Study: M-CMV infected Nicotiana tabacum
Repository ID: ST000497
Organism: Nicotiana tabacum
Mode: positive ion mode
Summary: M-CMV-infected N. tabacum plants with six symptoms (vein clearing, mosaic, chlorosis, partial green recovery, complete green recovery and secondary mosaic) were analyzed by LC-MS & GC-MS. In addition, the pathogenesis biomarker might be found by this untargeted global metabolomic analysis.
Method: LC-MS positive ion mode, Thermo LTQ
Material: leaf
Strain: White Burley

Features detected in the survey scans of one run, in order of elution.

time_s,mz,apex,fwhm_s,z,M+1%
182,413.3,2.0e4,3,-,-
182,214.0,1.8e4,2,-,-
182,415.2,1.6e4,2,-,-
182,559.4,1.5e4,3,-,-
182,195.2,4.9e4,4,-,-
182,142.1,4.2e4,2,-,-
182,443.5,2.2e4,2,1,36
182,307.3,1.7e4,3,-,-
182,98.9,1.6e4,49,-,-
182,607.3,1.2e4,4,-,-
182,454.5,1.1e4,2,-,-
182,308.2,1.1e4,3,-,-
183,405.5,2.8e4,2,-,-
183,252.3,1.7e4,2,-,-
183,343.3,1.5e4,3,-,-
183,383.5,1.1e4,3,-,-
183,291.2,1.0e4,4,-,-
183,209.2,4.4e4,2,-,-
183,190.1,3.8e4,2,-,-
183,496.5,2.1e4,2,-,-
183,227.1,1.5e4,4,-,-
183,497.4,1.4e4,3,-,-
184,148.1,1.8e4,48,-,-
184,358.3,1.5e4,4,-,-
184,448.3,1.2e4,2,-,-
184,125.0,1.1e4,14,-,-
184,578.5,1.1e4,5,-,-
184,90.1,2.3e4,37,-,-
184,156.2,1.1e4,2,-,-
185,138.1,1.7e4,8,-,-
185,736.1,1.7e4,3,-,-
185,162.0,5.7e4,2,-,-
185,256.2,5.0e4,2,1,24
185,145.1,3.2e4,5,-,-
185,375.3,1.3e4,2,-,-
186,534.4,3.4e4,3,1,45
186,268.2,2.5e4,3,-,-
186,289.2,1.6e4,7,-,-
186,262.2,1.2e4,4,-,-
187,284.3,1.6e4,2,-,-
187,442.4,1.2e4,2,-,-
187,437.4,2.1e4,2,-,-
188,423.3,5.3e4,2,1,30
188,346.3,2.5e4,3,-,-
188,418.1,2.0e4,2,1,39
189,519.3,1.5e4,4,-,-
190,266.1,4.6e4,2,1,31
190,271.2,2.7e4,2,-,-
190,356.1,2.7e4,3,-,-
190,390.3,2.1e4,3,-,-
190,323.4,1.3e4,2,-,-
190,481.5,1.3e4,3,-,-
190,412.3,1.2e4,2,-,-
190,560.4,1.1e4,3,-,-
190,432.3,2.3e4,2,1,37
190,536.3,2.2e4,4,-,-
190,340.2,2.1e4,2,1,33
190,260.2,2.0e4,2,-,-
190,345.3,1.3e4,4,-,-
190,361.3,1.2e4,2,-,-
190,459.4,1.0e4,5,-,-
190,176.1,2.5e4,3,-,-
190,309.2,1.7e4,12,-,-
190,438.4,1.4e4,3,-,-
191,371.3,2.7e4,3,-,-
191,366.3,1.1e4,3,-,-
191,193.1,5.3e4,2,-,-
191,400.3,4.0e4,2,1,37
191,299.3,2.4e4,2,-,-
191,302.3,1.6e4,12,-,-
191,405.3,1.6e4,2,-,-
191,285.2,1.1e4,6,-,-
192,554.1,5.8e4,1,1,36
192,559.4,3.4e4,5,-,-
192,222.1,1.2e4,3,-,-
192,630.8,1.1e4,5,-,-
193,347.4,2.3e4,3,-,-
193,688.5,2.0e4,3,1,30
193,517.2,1.8e4,2,-,-
193,100.0,1.1e4,37,-,-
193,275.7,1.1e4,2,-,-
193,543.5,1.1e4,3,-,-
193,139.1,5.6e4,2,-,-
193,348.2,2.8e4,2,-,-
193,450.1,2.1e4,3,-,-
193,511.6,1.6e4,3,-,-
193,726.5,1.4e4,2,1,74
193,538.2,1.2e4,2,-,-
194,454.4,4.1e4,3,-,-
194,540.2,3.3e4,2,-,-
194,303.5,2.0e4,7,-,-
194,298.2,1.2e4,3,-,-
194,685.7,5.0e4,2,1,41
194,511.3,1.1e4,3,-,-
194,700.1,1.1e4,4,-,-
195,346.3,1.2e4,5,-,-
195,295.3,3.3e4,2,-,-
195,296.2,3.3e4,2,-,-
195,397.2,1.8e4,1,1,36
195,468.2,1.4e4,3,1,42
195,297.2,1.4e4,4,-,-
196,491.5,1.4e4,2,-,-
196,492.2,3.1e4,2,1,42
196,231.1,2.4e4,4,-,-
196,423.3,2.2e4,4,-,-
196,461.7,1.3e4,5,-,-
196,293.2,1.3e4,5,-,-
196,488.3,1.3e4,3,-,-
196,405.3,1.2e4,3,-,-
196,515.9,1.2e4,2,-,-
196,489.3,1.1e4,4,-,-
196,487.8,1.4e4,4,-,-
196,352.1,1.2e4,2,-,-
196,439.4,1.2e4,6,-,-
196,252.2,1.1e4,3,-,-
196,526.3,1.0e4,3,-,-
197,540.2,4.0e4,2,1,41
197,226.2,2.8e4,3,-,-
197,194.1,2.2e4,10,-,-
197,481.5,2.1e4,3,1,46
197,503.3,1.3e4,2,-,-
197,525.5,1.2e4,3,-,-
197,268.1,4.8e4,3,1,28
197,240.1,4.7e4,2,-,-
197,241.1,1.8e4,3,-,-
197,341.3,1.2e4,4,-,-
197,536.1,1.1e4,20,-,-
198,236.1,6.0e4,2,-,-
198,288.3,5.1e4,2,1,33
198,462.5,2.2e4,2,-,-
198,273.2,1.9e4,3,-,-
198,404.2,1.6e4,3,-,-
198,463.5,1.5e4,3,-,-
198,231.3,1.2e4,4,-,-
198,409.3,1.0e4,3,-,-
198,249.1,2.1e4,3,-,-
198,644.2,1.5e4,2,1,48
198,524.5,1.1e4,3,-,-
198,403.9,1.1e4,6,-,-
198,332.2,1.0e4,6,-,-
199,225.1,2.8e4,2,-,-
199,247.1,1.2e4,4,-,-
199,247.2,1.1e4,4,-,-
200,338.0,3.1e4,2,-,-
200,406.3,1.9e4,2,-,-
200,294.1,1.5e4,3,-,-
200,365.2,1.3e4,3,-,-
200,337.3,1.2e4,5,-,-
200,312.3,1.1e4,4,-,-
200,458.6,1.1e4,1,-,-
200,373.5,1.0e4,5,-,-
201,307.2,3.4e4,3,1,26
201,688.3,3.4e4,2,1,37
201,265.4,1.1e4,4,-,-
201,440.8,1.0e4,8,-,-
201,446.3,1.0e4,6,-,-
201,705.2,5.0e4,2,1,24
201,255.4,3.6e4,2,-,-
201,726.4,2.3e4,2,1,49
201,429.3,2.0e4,2,-,-
202,315.2,1.3e4,2,-,-
202,282.2,1.1e4,5,-,-
202,685.7,2.8e4,4,1,52
202,520.2,2.3e4,2,1,22
202,215.2,1.8e4,9,-,-
202,233.3,1.6e4,4,-,-
203,453.5,2.9e4,2,1,43
203,470.3,2.7e4,2,1,40
203,129.1,2.6e4,20,-,-
203,837.7,1.3e4,3,1,65
203,268.1,2.3e4,2,-,-
203,260.2,1.6e4,3,-,-
203,262.1,1.3e4,3,-,-
203,230.1,1.1e4,11,-,-
203,343.3,2.4e4,2,-,-
203,229.2,2.0e4,2,-,-
203,223.2,1.8e4,10,-,-
203,411.4,1.2e4,2,-,-
203,578.6,1.2e4,2,-,-
203,426.7,1.2e4,2,-,-
203,435.4,1.1e4,6,-,-
204,116.0,5.6e4,111,-,-
204,270.2,4.3e4,4,-,-
204,252.1,3.1e4,2,-,-
204,257.2,2.0e4,2,-,-
204,253.1,1.0e4,3,-,-
204,357.2,2.3e4,2,1,32
204,272.2,2.0e4,4,-,-
204,718.2,1.6e4,3,-,-
204,535.6,1.4e4,3,-,-
204,544.4,1.1e4,3,1,43
205,538.2,4.6e4,2,1,37
205,381.4,2.3e4,3,1,35
205,543.4,1.1e4,2,-,-
205,537.2,1.1e4,3,-,-
205,242.2,1.1e4,5,-,-
205,536.4,1.1e4,5,-,-
206,86.2,1.6e4,23,-,-
206,303.4,3.7e4,3,-,-
206,443.2,1.2e4,5,-,-
